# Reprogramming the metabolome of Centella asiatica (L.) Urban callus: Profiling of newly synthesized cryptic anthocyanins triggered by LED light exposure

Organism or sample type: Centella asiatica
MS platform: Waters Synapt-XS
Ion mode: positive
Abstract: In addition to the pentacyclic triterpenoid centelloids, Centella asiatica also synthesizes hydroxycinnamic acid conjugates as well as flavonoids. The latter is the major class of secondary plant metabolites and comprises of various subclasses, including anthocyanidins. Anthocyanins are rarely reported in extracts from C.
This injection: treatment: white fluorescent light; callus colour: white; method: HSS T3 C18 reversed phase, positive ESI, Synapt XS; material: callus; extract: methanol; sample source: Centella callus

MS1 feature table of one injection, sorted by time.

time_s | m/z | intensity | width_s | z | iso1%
214 | 215.155 | 6.2e3 | 6 | 1 | 12
214 | 545.266 | 9.7e2 | 7 | - | -
215 | 544.263 | 4.7e3 | 8 | - | -
222 | 229.136 | 1.4e3 | 10 | 1 | 15
224 | 357.186 | 1.9e3 | 12 | - | -
224 | 249.080 | 1.6e3 | 13 | - | -
225 | 356.181 | 1.5e4 | 12 | - | -
225 | 303.130 | 8.4e3 | 12 | 1 | 12
225 | 321.142 | 4.8e3 | 13 | - | -
225 | 361.138 | 8.4e3 | 12 | 1 | 15
225 | 231.068 | 3.6e3 | 13 | - | -
225 | 261.142 | 1.5e3 | 7 | - | -
225 | 377.113 | 1.9e3 | 14 | - | -
226 | 339.153 | 3.9e3 | 13 | - | -
228 | 261.138 | 1.1e3 | 2 | - | -
229 | 261.112 | 1.3e3 | 10 | - | -
244 | 408.159 | 2.6e4 | 4 | 1 | 18
250 | 321.142 | 1.5e3 | 14 | - | -
251 | 195.129 | 1.3e3 | 6 | - | -
255 | 303.130 | 2.5e3 | 13 | - | -
256 | 356.182 | 2.5e3 | 13 | - | -
256 | 321.142 | 1.5e3 | 14 | - | -
256 | 361.137 | 2.8e3 | 10 | 1 | 16
259 | 298.118 | 3.7e3 | 3 | 1 | 18
263 | 265.174 | 1.2e3 | 5 | - | -
263 | 283.186 | 1.9e3 | 5 | - | -
263 | 261.163 | 1.2e3 | 3 | - | -
268 | 237.141 | 2.0e3 | 4 | 1 | 15
268 | 261.164 | 1.8e3 | 8 | - | -
280 | 394.164 | 2.4e3 | 13 | - | -
285 | 441.134 | 1.4e3 | 9 | - | -
285 | 436.177 | 1.3e3 | 11 | 1 | 23
286 | 190.064 | 1.0e3 | 7 | - | -
288 | 325.116 | 2.1e3 | 43 | 1 | 18
291 | 502.234 | 1.4e3 | 6 | 1 | 29
293 | 279.114 | 1.3e3 | 81 | 1 | 24
300 | 229.136 | 1.5e3 | 7 | - | -
300 | 394.164 | 9.0e2 | 12 | - | -
304 | 426.230 | 1.8e3 | 6 | - | -
304 | 213.139 | 1.0e3 | 3 | - | -
304 | 259.127 | 9.6e2 | 5 | - | -
305 | 195.128 | 1.7e3 | 6 | 1 | 14
307 | 660.221 | 1.1e3 | 4 | 1 | 30
307 | 350.197 | 1.8e3 | 6 | 1 | 21
310 | 217.114 | 2.4e3 | 4 | 1 | 14
311 | 295.150 | 2.3e3 | 8 | 1 | 19
313 | 261.143 | 4.6e3 | 4 | 1 | 16
314 | 358.144 | 1.0e3 | 10 | - | -
318 | 331.124 | 1.2e3 | 8 | - | -
318 | 326.169 | 2.3e3 | 8 | - | -
323 | 361.167 | 2.1e3 | 3 | 1 | 20
323 | 303.109 | 2.1e3 | 4 | - | -
323 | 465.175 | 1.0e3 | 4 | 1 | 26
329 | 447.172 | 1.1e3 | 4 | 1 | 28
331 | 396.180 | 2.9e3 | 9 | - | -
334 | 261.144 | 1.0e4 | 4 | 1 | 13
334 | 401.136 | 2.7e3 | 9 | 1 | 18
334 | 331.153 | 1.2e3 | 3 | 1 | 28
335 | 163.052 | 6.7e3 | 8 | 1 | 8
335 | 355.129 | 2.6e4 | 8 | 1 | 16
336 | 377.112 | 1.1e3 | 10 | - | -
337 | 213.140 | 1.3e3 | 3 | 1 | 15
340 | 697.214 | 2.9e3 | 9 | - | -
340 | 420.218 | 1.1e3 | 5 | - | -
340 | 698.217 | 9.1e2 | 7 | 1 | 31
342 | 280.102 | 3.9e3 | 6 | - | -
342 | 279.159 | 1.5e3 | 4 | 1 | 16
343 | 302.173 | 9.4e2 | 6 | 1 | 28
345 | 231.130 | 2.0e3 | 4 | 1 | 18
352 | 229.172 | 3.8e3 | 3 | 1 | 13
352 | 197.143 | 8.3e3 | 3 | 1 | 11
353 | 287.077 | 2.7e3 | 5 | 1 | 15
354 | 449.142 | 3.9e4 | 9 | 1 | 17
356 | 195.080 | 9.9e2 | 4 | - | -
357 | 177.068 | 9.5e2 | 3 | - | -
358 | 326.168 | 1.8e3 | 4 | - | -
359 | 326.170 | 1.7e3 | 3 | - | -
359 | 243.152 | 1.7e3 | 4 | 1 | 15
361 | 227.156 | 1.2e3 | 4 | - | -
362 | 197.144 | 1.7e4 | 3 | 1 | 9
362 | 364.151 | 1.3e3 | 7 | - | -
363 | 229.172 | 2.3e3 | 3 | 1 | 15
366 | 339.192 | 2.2e3 | 5 | 1 | 21
366 | 586.205 | 1.1e3 | 2 | 1 | 28
366 | 388.215 | 1.3e3 | 3 | - | -
367 | 302.136 | 1.1e3 | 4 | - | -
370 | 243.152 | 1.9e3 | 4 | 1 | 13
371 | 509.216 | 2.8e3 | 5 | - | -
372 | 391.237 | 1.3e3 | 3 | 1 | 27
374 | 229.118 | 2.6e3 | 3 | 1 | 14
375 | 367.187 | 1.4e3 | 5 | 1 | 22
376 | 389.171 | 1.4e3 | 4 | 1 | 25
378 | 441.268 | 9.5e2 | 27 | - | -
378 | 433.157 | 1.3e3 | 3 | 1 | 22
379 | 227.156 | 6.8e3 | 3 | 1 | 13
379 | 516.253 | 1.1e3 | 3 | 1 | 30
381 | 231.130 | 9.3e2 | 3 | - | -
382 | 502.251 | 1.3e3 | 3 | - | -
383 | 433.152 | 9.5e2 | 2 | - | -
384 | 463.170 | 9.5e2 | 3 | 1 | 23
385 | 245.204 | 9.2e2 | 3 | - | -
386 | 229.115 | 9.4e2 | 3 | 1 | 19
387 | 433.146 | 2.8e3 | 6 | 1 | 19
391 | 516.253 | 1.0e3 | 3 | 1 | 24
391 | 427.190 | 9.3e2 | 3 | 1 | 29
395 | 553.161 | 6.2e3 | 3 | 1 | 27
396 | 410.139 | 1.4e3 | 3 | - | -
398 | 365.161 | 1.2e3 | 3 | 1 | 29
398 | 535.149 | 1.9e4 | 9 | 1 | 22
400 | 404.186 | 9.3e2 | 4 | - | -
401 | 229.118 | 2.9e3 | 3 | - | -
401 | 181.111 | 1.2e3 | 3 | 1 | 13
402 | 310.115 | 5.3e3 | 4 | 1 | 17
402 | 177.068 | 1.2e3 | 4 | - | -
403 | 713.213 | 2.4e3 | 3 | 1 | 32
405 | 411.123 | 9.8e2 | 6 | - | -
406 | 516.252 | 2.6e3 | 2 | 1 | 25
407 | 463.159 | 4.5e3 | 8 | 1 | 24
408 | 305.124 | 1.1e3 | 2 | 1 | 16
408 | 281.171 | 1.7e3 | 3 | 1 | 20
409 | 447.174 | 7.8e3 | 3 | 1 | 22
409 | 339.133 | 1.0e3 | 4 | 1 | 19
412 | 245.204 | 2.4e3 | 3 | - | -
412 | 420.218 | 9.2e2 | 4 | - | -
415 | 166.100 | 1.3e3 | 4 | - | -
418 | 411.125 | 1.1e3 | 3 | - | -
419 | 429.136 | 1.9e3 | 3 | 1 | 19
420 | 337.117 | 3.6e3 | 4 | 1 | 18
422 | 209.144 | 9.5e2 | 3 | - | -
423 | 553.162 | 1.7e3 | 11 | - | -
424 | 287.077 | 2.2e3 | 6 | - | -
424 | 423.212 | 1.7e3 | 3 | 1 | 27
425 | 535.151 | 3.0e5 | 6 | 1 | 22
426 | 193.101 | 1.6e3 | 3 | 1 | 15
427 | 447.174 | 2.9e3 | 2 | 1 | 22
428 | 305.124 | 2.1e3 | 2 | 1 | 17
428 | 209.145 | 1.8e3 | 3 | - | -
431 | 559.152 | 3.9e3 | 3 | 1 | 30
433 | 163.088 | 1.9e3 | 3 | 1 | 11
434 | 446.200 | 2.8e3 | 3 | - | -
434 | 411.160 | 1.1e3 | 3 | 1 | 28
434 | 451.156 | 1.9e3 | 3 | 1 | 20
436 | 347.175 | 1.0e3 | 3 | - | -
436 | 209.145 | 2.7e3 | 3 | 1 | 15
439 | 243.131 | 1.1e3 | 3 | 1 | 16
439 | 183.106 | 1.0e3 | 3 | - | -
439 | 181.064 | 2.1e3 | 4 | - | -
439 | 163.052 | 1.5e3 | 5 | - | -
439 | 384.123 | 3.2e3 | 5 | 1 | 19
440 | 551.146 | 9.9e2 | 3 | 1 | 34
441 | 209.145 | 3.8e3 | 2 | 1 | 14
442 | 179.084 | 1.3e3 | 3 | - | -
442 | 197.096 | 1.5e3 | 3 | - | -
442 | 340.187 | 4.1e3 | 3 | 1 | 15
442 | 345.142 | 2.5e3 | 3 | 1 | 17
442 | 395.125 | 1.7e3 | 3 | 1 | 22
442 | 355.129 | 1.4e3 | 3 | 1 | 25
442 | 231.069 | 1.4e3 | 4 | - | -
442 | 390.170 | 1.1e3 | 3 | - | -
442 | 282.153 | 9.9e2 | 2 | 1 | 20
442 | 537.164 | 1.9e3 | 3 | 1 | 29
442 | 386.138 | 1.3e3 | 4 | 1 | 23
442 | 282.157 | 1.1e3 | 2 | - | -
443 | 549.167 | 1.4e3 | 6 | - | -
443 | 681.257 | 1.1e3 | 4 | 1 | 30
444 | 462.197 | 1.4e3 | 3 | 1 | 15
444 | 467.151 | 9.8e2 | 4 | 1 | 29
446 | 740.289 | 1.1e3 | 3 | 1 | 44
449 | 519.154 | 1.3e4 | 5 | 1 | 21
450 | 759.269 | 2.8e3 | 3 | 1 | 30
450 | 369.147 | 5.5e4 | 3 | 1 | 14
450 | 177.069 | 1.3e4 | 3 | 1 | 10
450 | 391.130 | 3.3e3 | 3 | 1 | 18
450 | 470.196 | 1.4e3 | 2 | 1 | 33
450 | 186.069 | 9.6e2 | 3 | - | -
451 | 727.228 | 9.5e2 | 2 | 1 | 40
451 | 480.206 | 2.1e3 | 2 | 1 | 25
452 | 316.247 | 1.1e4 | 3 | 1 | 17
453 | 416.186 | 1.7e3 | 2 | - | -
455 | 470.196 | 1.1e3 | 3 | - | -
455 | 459.218 | 3.1e3 | 4 | 1 | 19
456 | 454.263 | 2.8e3 | 4 | 1 | 25
457 | 636.186 | 4.3e3 | 3 | 1 | 35
457 | 579.179 | 2.4e3 | 15 | - | -
458 | 605.233 | 2.4e3 | 2 | 1 | 31
459 | 211.161 | 3.3e3 | 3 | 1 | 12
459 | 413.169 | 2.3e3 | 3 | 1 | 24
460 | 470.195 | 1.2e3 | 2 | - | -
460 | 480.205 | 2.6e3 | 3 | 1 | 27
461 | 549.166 | 2.7e4 | 6 | 1 | 23
461 | 506.225 | 1.8e3 | 5 | 1 | 28
461 | 279.191 | 2.7e3 | 3 | 1 | 17
463 | 722.195 | 1.2e3 | 4 | - | -
463 | 163.088 | 9.3e2 | 3 | - | -
465 | 642.299 | 9.0e2 | 1 | - | -
465 | 595.248 | 1.6e3 | 2 | 1 | 27
465 | 347.176 | 1.2e3 | 3 | 1 | 23
465 | 352.188 | 2.4e3 | 3 | 1 | 16
466 | 357.144 | 1.6e3 | 3 | 1 | 13
466 | 529.243 | 1.8e3 | 3 | 1 | 28
467 | 636.187 | 3.9e3 | 3 | 1 | 27
467 | 535.149 | 1.3e3 | 34 | - | -
469 | 211.160 | 6.5e3 | 2 | 1 | 11
469 | 822.266 | 3.2e3 | 5 | - | -
469 | 413.170 | 1.7e4 | 3 | 1 | 19
469 | 480.206 | 2.6e3 | 2 | 1 | 25
469 | 908.276 | 1.2e3 | 3 | - | -
470 | 823.269 | 1.2e3 | 5 | 1 | 44
471 | 338.233 | 9.2e2 | 3 | 1 | 19
473 | 537.165 | 1.9e3 | 3 | 1 | 27
475 | 211.160 | 8.9e3 | 2 | - | -
475 | 360.219 | 1.0e3 | 3 | 1 | 19
475 | 252.191 | 9.0e2 | 3 | - | -
475 | 482.221 | 1.2e3 | 3 | 1 | 33
476 | 212.164 | 1.1e3 | 3 | - | -
476 | 455.153 | 1.9e3 | 3 | 1 | 23
476 | 437.141 | 1.2e3 | 3 | - | -
476 | 443.183 | 1.6e3 | 2 | 1 | 19
480 | 446.201 | 2.1e3 | 3 | 1 | 21
480 | 163.088 | 2.0e3 | 2 | 1 | 10
480 | 451.153 | 1.3e3 | 2 | - | -
480 | 424.156 | 2.3e3 | 3 | 1 | 21
480 | 446.140 | 1.4e3 | 3 | - | -
482 | 567.179 | 4.3e3 | 2 | - | -
483 | 379.129 | 1.4e3 | 3 | 1 | 16
483 | 374.172 | 2.6e3 | 3 | 1 | 16
483 | 568.182 | 1.0e3 | 3 | - | -
485 | 722.194 | 5.3e3 | 3 | 1 | 32
485 | 409.142 | 1.5e3 | 3 | 1 | 18
486 | 475.217 | 1.0e3 | 3 | - | -
487 | 679.238 | 1.4e3 | 3 | - | -
491 | 211.160 | 1.1e4 | 3 | 1 | 11
492 | 754.305 | 1.1e3 | 3 | - | -
492 | 479.118 | 1.0e5 | 3 | 1 | 14
492 | 303.073 | 2.0e4 | 3 | 1 | 14
494 | 388.154 | 1.2e3 | 3 | - | -
494 | 372.221 | 1.4e3 | 3 | 1 | 26
494 | 393.109 | 1.2e3 | 3 | 1 | 21
495 | 908.274 | 4.4e3 | 3 | 1 | 47
495 | 722.195 | 3.8e3 | 3 | 1 | 35
495 | 723.207 | 1.3e3 | 2 | 1 | 37
498 | 465.138 | 7.3e3 | 3 | 1 | 22
498 | 303.074 | 5.2e3 | 3 | 1 | 16
499 | 245.147 | 7.1e3 | 2 | 1 | 15
501 | 243.133 | 1.0e4 | 3 | 1 | 15
501 | 261.144 | 6.9e3 | 2 | 1 | 13
501 | 215.134 | 2.1e3 | 3 | - | -
504 | 249.132 | 2.8e3 | 2 | 1 | 14
508 | 650.204 | 2.9e3 | 3 | 1 | 32
508 | 354.203 | 1.0e3 | 5 | - | -
510 | 355.201 | 1.2e3 | 2 | - | -
510 | 403.095 | 2.2e3 | 4 | 1 | 18
511 | 836.284 | 1.1e3 | 4 | 1 | 44
511 | 177.068 | 4.7e3 | 3 | 1 | 13
511 | 195.080 | 9.9e3 | 3 | 1 | 10
511 | 398.140 | 7.3e3 | 3 | 1 | 18
512 | 236.111 | 9.1e2 | 3 | - | -
512 | 357.162 | 1.3e3 | 3 | 1 | 22
512 | 551.148 | 7.6e4 | 3 | 1 | 21
513 | 303.074 | 8.0e3 | 2 | 1 | 15
513 | 517.175 | 8.4e3 | 3 | 1 | 26
513 | 499.162 | 3.5e3 | 3 | 1 | 24
514 | 163.052 | 1.0e3 | 3 | - | -
515 | 693.290 | 1.6e3 | 2 | - | -
516 | 347.176 | 1.1e3 | 2 | - | -
520 | 603.183 | 2.3e3 | 3 | 1 | 30
520 | 423.125 | 1.5e3 | 3 | 1 | 24
520 | 249.132 | 2.6e3 | 3 | 1 | 14
521 | 245.149 | 1.1e4 | 2 | 1 | 14
521 | 359.159 | 5.5e3 | 2 | 1 | 15
521 | 231.068 | 1.5e3 | 2 | 1 | 14
521 | 319.166 | 9.8e2 | 1 | - | -
521 | 355.207 | 9.9e2 | 3 | 1 | 21
522 | 354.203 | 6.1e3 | 3 | - | -
523 | 517.175 | 4.5e4 | 3 | 1 | 20
523 | 499.164 | 6.5e4 | 3 | 1 | 21
523 | 163.052 | 2.2e3 | 7 | - | -
523 | 551.147 | 3.4e3 | 3 | 1 | 28
524 | 303.074 | 1.5e3 | 3 | - | -
525 | 556.322 | 1.5e3 | 1 | - | -
525 | 423.127 | 1.1e4 | 3 | 1 | 21
525 | 603.181 | 1.0e4 | 3 | 1 | 23
525 | 585.171 | 7.2e3 | 2 | 1 | 27
525 | 686.320 | 1.4e3 | 2 | - | -
525 | 441.138 | 9.9e2 | 3 | - | -
526 | 691.275 | 1.1e3 | 3 | - | -
526 | 249.132 | 2.5e3 | 3 | 1 | 17
526 | 287.078 | 1.4e3 | 2 | 1 | 26
526 | 417.187 | 1.1e3 | 4 | - | -
526 | 665.261 | 4.2e3 | 3 | - | -
526 | 463.124 | 4.1e3 | 2 | 1 | 20
526 | 497.204 | 1.3e3 | 2 | 1 | 22
527 | 666.264 | 1.3e3 | 4 | - | -
527 | 386.260 | 1.0e3 | 2 | - | -
528 | 736.213 | 2.8e3 | 3 | 1 | 34
529 | 922.289 | 2.1e3 | 3 | 1 | 50
530 | 480.283 | 1.4e3 | 3 | 1 | 33
532 | 249.132 | 3.1e3 | 2 | 1 | 15
533 | 507.201 | 2.2e3 | 2 | 1 | 27
534 | 537.167 | 1.4e3 | 3 | - | -
534 | 619.250 | 2.6e3 | 3 | 1 | 31
534 | 659.249 | 9.7e2 | 3 | 1 | 32
535 | 589.238 | 1.7e3 | 3 | 1 | 30
538 | 388.190 | 4.1e3 | 3 | 1 | 22
538 | 393.146 | 2.2e3 | 3 | 1 | 22
540 | 499.162 | 3.2e3 | 3 | 1 | 25
540 | 517.174 | 9.1e3 | 3 | 1 | 26
540 | 163.052 | 1.8e3 | 3 | 1 | 14
540 | 669.291 | 1.7e3 | 2 | 1 | 30
541 | 249.132 | 4.6e3 | 3 | 1 | 17
541 | 691.275 | 2.3e3 | 3 | - | -
541 | 686.319 | 2.2e3 | 3 | 1 | 29
541 | 497.204 | 1.1e3 | 3 | 1 | 30
541 | 493.136 | 2.3e4 | 2 | 1 | 20
541 | 479.157 | 5.7e3 | 3 | - | -
542 | 317.090 | 1.0e4 | 2 | 1 | 16
542 | 480.160 | 1.3e3 | 3 | - | -
543 | 355.181 | 1.9e3 | 2 | 1 | 27
544 | 533.244 | 8.1e3 | 2 | 1 | 30
546 | 503.230 | 1.3e3 | 3 | 1 | 27
546 | 750.342 | 9.8e2 | 3 | 1 | 45
547 | 436.252 | 1.3e4 | 5 | 1 | 20
547 | 535.151 | 9.2e3 | 3 | 1 | 23
548 | 163.052 | 7.6e3 | 4 | 1 | 9
548 | 423.126 | 4.4e3 | 4 | 1 | 18
548 | 181.064 | 3.8e3 | 4 | 1 | 12
548 | 287.078 | 2.5e3 | 2 | 1 | 19
548 | 585.170 | 2.0e3 | 4 | 1 | 37
548 | 720.323 | 1.4e3 | 2 | 1 | 40
548 | 620.210 | 1.1e3 | 5 | 1 | 40
548 | 261.081 | 9.2e2 | 4 | - | -
548 | 603.182 | 1.0e4 | 4 | 1 | 25
548 | 1205.359 | 8.8e3 | 3 | 1 | 65
548 | 441.137 | 3.4e3 | 3 | - | -
550 | 383.200 | 1.3e3 | 2 | 1 | 22
550 | 231.069 | 1.2e3 | 3 | - | -
550 | 401.212 | 1.3e3 | 6 | - | -
550 | 441.208 | 1.2e4 | 3 | 1 | 19
550 | 457.184 | 1.0e3 | 3 | - | -
550 | 249.080 | 9.8e2 | 3 | - | -
550 | 489.273 | 1.4e3 | 2 | 1 | 26
553 | 401.193 | 2.0e3 | 2 | 1 | 21
553 | 720.326 | 1.6e3 | 4 | 1 | 35
553 | 249.131 | 1.5e3 | 3 | 1 | 16
553 | 750.339 | 1.4e3 | 2 | - | -
556 | 436.252 | 2.4e3 | 3 | 1 | 27
558 | 483.166 | 1.3e3 | 3 | - | -
558 | 690.309 | 9.3e2 | 3 | 1 | 46
559 | 565.165 | 6.9e4 | 3 | 1 | 19
559 | 317.090 | 5.9e3 | 2 | 1 | 14
560 | 587.150 | 1.3e3 | 4 | - | -
563 | 503.252 | 1.4e3 | 3 | 1 | 32
563 | 690.313 | 9.6e2 | 2 | - | -
564 | 531.192 | 8.2e3 | 3 | 1 | 25
564 | 177.068 | 1.6e3 | 3 | 1 | 11
565 | 619.252 | 1.7e4 | 2 | 1 | 33
565 | 355.181 | 5.5e3 | 1 | 1 | 24
565 | 513.179 | 3.0e3 | 3 | 1 | 26
565 | 317.091 | 1.6e3 | 1 | 1 | 16
565 | 654.293 | 1.8e3 | 3 | 1 | 31
565 | 659.245 | 9.6e2 | 3 | - | -
565 | 434.235 | 1.1e3 | 2 | - | -
567 | 325.169 | 1.3e3 | 2 | 1 | 29
567 | 589.238 | 8.2e3 | 2 | 1 | 26
567 | 624.280 | 1.0e3 | 2 | 1 | 37
568 | 425.273 | 3.9e3 | 2 | 1 | 21
568 | 375.209 | 1.4e3 | 3 | 1 | 26
570 | 443.223 | 2.0e3 | 2 | 1 | 25
570 | 438.268 | 1.9e3 | 3 | 1 | 28
570 | 521.170 | 3.8e3 | 2 | 1 | 24
571 | 401.191 | 7.7e3 | 2 | 1 | 22
571 | 419.202 | 2.0e3 | 2 | 1 | 24
571 | 265.129 | 1.2e3 | 2 | 1 | 23
571 | 684.302 | 4.2e3 | 3 | 1 | 36
571 | 667.277 | 1.5e3 | 2 | 1 | 29
571 | 205.101 | 9.9e2 | 3 | - | -
572 | 689.258 | 3.9e3 | 3 | 1 | 32
572 | 437.143 | 5.6e3 | 3 | 1 | 23
572 | 599.187 | 2.8e3 | 3 | 1 | 26
573 | 617.199 | 2.5e3 | 3 | - | -
576 | 513.181 | 6.2e4 | 3 | 1 | 20
576 | 531.193 | 3.6e4 | 3 | 1 | 22
576 | 177.069 | 2.0e3 | 7 | 1 | 12
578 | 423.127 | 7.9e3 | 3 | 1 | 17
578 | 599.187 | 4.9e3 | 3 | 1 | 30
578 | 617.200 | 7.4e3 | 3 | 1 | 29
578 | 163.052 | 1.3e3 | 5 | - | -
579 | 481.151 | 3.3e3 | 3 | 1 | 25
579 | 916.417 | 1.6e3 | 3 | 1 | 48
580 | 499.163 | 9.1e2 | 3 | 1 | 26
582 | 748.324 | 1.7e3 | 2 | 1 | 44
583 | 565.163 | 1.6e3 | 3 | 1 | 30
583 | 551.183 | 5.6e3 | 2 | 1 | 25
584 | 718.309 | 1.5e3 | 3 | 1 | 38
585 | 481.151 | 1.2e4 | 2 | 1 | 24
586 | 499.163 | 2.0e3 | 2 | 1 | 24
586 | 748.324 | 1.2e3 | 2 | 1 | 41
588 | 587.222 | 4.7e3 | 2 | 1 | 28
588 | 339.149 | 1.2e3 | 3 | - | -
588 | 513.179 | 2.0e3 | 3 | 1 | 36
